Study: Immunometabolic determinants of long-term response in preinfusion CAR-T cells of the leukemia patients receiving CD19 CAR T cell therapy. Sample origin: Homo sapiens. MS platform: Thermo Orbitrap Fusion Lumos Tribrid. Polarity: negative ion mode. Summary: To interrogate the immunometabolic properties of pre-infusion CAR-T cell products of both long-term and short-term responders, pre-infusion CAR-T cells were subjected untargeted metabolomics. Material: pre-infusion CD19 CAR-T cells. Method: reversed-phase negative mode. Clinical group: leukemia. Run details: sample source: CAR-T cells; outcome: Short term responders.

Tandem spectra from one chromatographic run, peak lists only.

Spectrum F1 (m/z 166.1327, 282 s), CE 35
|| n || mz || Abundance ||
|| 1 || 122.142 || 6 ||
|| 2 || 124.122 || 100 ||
|| 3 || 166.132 || 15 ||

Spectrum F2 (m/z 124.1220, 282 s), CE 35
|| n || mz || Abundance ||
|| 1 || 74.071 || 7 ||
|| 2 || 87.925 || 64 ||
|| 3 || 105.936 || 14 ||
|| 4 || 109.017 || 10 ||
|| 5 || 124.122 || 100 ||

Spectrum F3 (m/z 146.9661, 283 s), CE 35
|| n || mz || Abundance ||
|| 1 || 56.943 || 5 ||
|| 2 || 58.959 || 13 ||
|| 3 || 61.988 || 100 ||
|| 4 || 102.948 || 11 ||

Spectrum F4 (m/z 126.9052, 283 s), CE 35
|| n || mz || Abundance ||
|| 1 || 58.030 || 3 ||
|| 2 || 82.946 || 3 ||
|| 3 || 83.050 || 8 ||
|| 4 || 87.073 || 3 ||
|| 5 || 126.905 || 100 ||

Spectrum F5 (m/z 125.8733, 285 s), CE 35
|| n || mz || Abundance ||
|| 1 || 55.926 || 32 ||
|| 2 || 82.030 || 42 ||
|| 3 || 118.023 || 33 ||
|| 4 || 125.873 || 100 ||

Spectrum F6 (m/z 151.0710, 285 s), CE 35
|| n || mz || Abundance ||
|| 1 || 86.051 || 32 ||
|| 2 || 88.067 || 100 ||
|| 3 || 106.077 || 89 ||
|| 4 || 151.071 || 33 ||

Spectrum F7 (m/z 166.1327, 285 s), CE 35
|| n || mz || Abundance ||
|| 1 || 55.011 || 5 ||
|| 2 || 121.143 || 4 ||
|| 3 || 121.904 || 24 ||
|| 4 || 124.121 || 100 ||
|| 5 || 142.946 || 6 ||
|| 6 || 166.132 || 19 ||

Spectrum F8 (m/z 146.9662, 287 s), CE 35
|| n || mz || Abundance ||
|| 1 || 56.943 || 4 ||
|| 2 || 58.959 || 13 ||
|| 3 || 61.988 || 100 ||
|| 4 || 102.948 || 10 ||

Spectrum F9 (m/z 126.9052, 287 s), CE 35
|| n || mz || Abundance ||
|| 1 || 58.073 || 2 ||
|| 2 || 58.979 || 3 ||
|| 3 || 83.050 || 5 ||
|| 4 || 126.905 || 100 ||

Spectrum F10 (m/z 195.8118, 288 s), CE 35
|| n || mz || Abundance ||
|| 1 || 130.992 || 5 ||
|| 2 || 160.842 || 100 ||
|| 3 || 195.811 || 34 ||

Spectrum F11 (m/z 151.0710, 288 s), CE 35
|| n || mz || Abundance ||
|| 1 || 86.051 || 34 ||
|| 2 || 88.067 || 100 ||
|| 3 || 106.077 || 88 ||
|| 4 || 151.071 || 33 ||

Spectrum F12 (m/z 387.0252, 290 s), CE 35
|| n || mz || Abundance ||
|| 1 || 78.959 || 9 ||
|| 2 || 213.808 || 5 ||
|| 3 || 217.075 || 6 ||
|| 4 || 293.822 || 5 ||
|| 5 || 297.211 || 5 ||
|| 6 || 303.078 || 5 ||
|| 7 || 359.029 || 8 ||
|| 8 || 387.024 || 100 ||

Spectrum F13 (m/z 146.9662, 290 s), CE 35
|| n || mz || Abundance ||
|| 1 || 56.943 || 5 ||
|| 2 || 58.959 || 14 ||
|| 3 || 59.014 || 4 ||
|| 4 || 61.988 || 100 ||
|| 5 || 102.948 || 9 ||

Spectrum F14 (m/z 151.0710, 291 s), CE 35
|| n || mz || Abundance ||
|| 1 || 86.051 || 35 ||
|| 2 || 88.067 || 100 ||
|| 3 || 106.077 || 97 ||
|| 4 || 151.071 || 35 ||

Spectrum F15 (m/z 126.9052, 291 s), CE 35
|| n || mz || Abundance ||
|| 1 || 77.870 || 2 ||
|| 2 || 83.050 || 6 ||
|| 3 || 126.905 || 100 ||

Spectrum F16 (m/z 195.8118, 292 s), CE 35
|| n || mz || Abundance ||
|| 1 || 113.021 || 5 ||
|| 2 || 130.992 || 6 ||
|| 3 || 160.842 || 100 ||
|| 4 || 195.811 || 22 ||

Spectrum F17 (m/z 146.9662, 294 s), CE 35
|| n || mz || Abundance ||
|| 1 || 56.943 || 4 ||
|| 2 || 58.959 || 11 ||
|| 3 || 61.988 || 100 ||
|| 4 || 102.948 || 8 ||

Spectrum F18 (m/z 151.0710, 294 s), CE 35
|| n || mz || Abundance ||
|| 1 || 86.051 || 37 ||
|| 2 || 88.067 || 100 ||
|| 3 || 106.077 || 90 ||
|| 4 || 151.070 || 35 ||

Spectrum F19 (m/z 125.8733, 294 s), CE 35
|| n || mz || Abundance ||
|| 1 || 85.986 || 35 ||
|| 2 || 100.080 || 37 ||
|| 3 || 100.897 || 37 ||
|| 4 || 125.873 || 100 ||

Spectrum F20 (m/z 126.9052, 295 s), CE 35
|| n || mz || Abundance ||
|| 1 || 58.089 || 2 ||
|| 2 || 64.978 || 2 ||
|| 3 || 83.050 || 7 ||
|| 4 || 87.925 || 2 ||
|| 5 || 89.087 || 2 ||
|| 6 || 91.910 || 2 ||
|| 7 || 97.964 || 2 ||
|| 8 || 115.104 || 2 ||
|| 9 || 123.921 || 2 ||
|| 10 || 126.905 || 100 ||

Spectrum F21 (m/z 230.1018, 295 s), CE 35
|| n || mz || Abundance ||
|| 1 || 81.045 || 100 ||

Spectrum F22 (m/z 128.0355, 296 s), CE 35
|| n || mz || Abundance ||
|| 1 || 81.953 || 9 ||
|| 2 || 128.035 || 100 ||

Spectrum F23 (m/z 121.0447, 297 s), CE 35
|| n || mz || Abundance ||
|| 1 || 75.008 || 27 ||
|| 2 || 77.054 || 100 ||
|| 3 || 92.026 || 16 ||
|| 4 || 102.027 || 7 ||
|| 5 || 121.044 || 19 ||

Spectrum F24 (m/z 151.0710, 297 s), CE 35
|| n || mz || Abundance ||
|| 1 || 86.051 || 36 ||
|| 2 || 88.067 || 100 ||
|| 3 || 106.077 || 89 ||
|| 4 || 151.070 || 33 ||

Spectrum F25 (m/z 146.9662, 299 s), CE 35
|| n || mz || Abundance ||
|| 1 || 58.959 || 11 ||
|| 2 || 59.013 || 4 ||
|| 3 || 61.988 || 100 ||
|| 4 || 102.948 || 9 ||

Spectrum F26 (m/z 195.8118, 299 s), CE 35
|| n || mz || Abundance ||
|| 1 || 130.992 || 9 ||
|| 2 || 160.842 || 100 ||
|| 3 || 195.811 || 26 ||

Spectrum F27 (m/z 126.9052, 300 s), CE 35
|| n || mz || Abundance ||
|| 1 || 58.029 || 2 ||
|| 2 || 65.998 || 2 ||
|| 3 || 79.031 || 2 ||
|| 4 || 83.050 || 8 ||
|| 5 || 126.905 || 100 ||

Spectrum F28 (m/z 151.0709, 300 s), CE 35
|| n || mz || Abundance ||
|| 1 || 86.051 || 35 ||
|| 2 || 88.067 || 100 ||
|| 3 || 106.077 || 94 ||
|| 4 || 151.070 || 34 ||

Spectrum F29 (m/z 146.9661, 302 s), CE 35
|| n || mz || Abundance ||
|| 1 || 56.943 || 4 ||
|| 2 || 58.959 || 12 ||
|| 3 || 61.988 || 100 ||
|| 4 || 102.948 || 8 ||

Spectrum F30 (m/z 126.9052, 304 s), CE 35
|| n || mz || Abundance ||
|| 1 || 57.951 || 2 ||
|| 2 || 61.995 || 3 ||
|| 3 || 65.909 || 2 ||
|| 4 || 83.050 || 6 ||
|| 5 || 85.040 || 3 ||
|| 6 || 95.047 || 3 ||
|| 7 || 111.118 || 3 ||
|| 8 || 126.905 || 100 ||
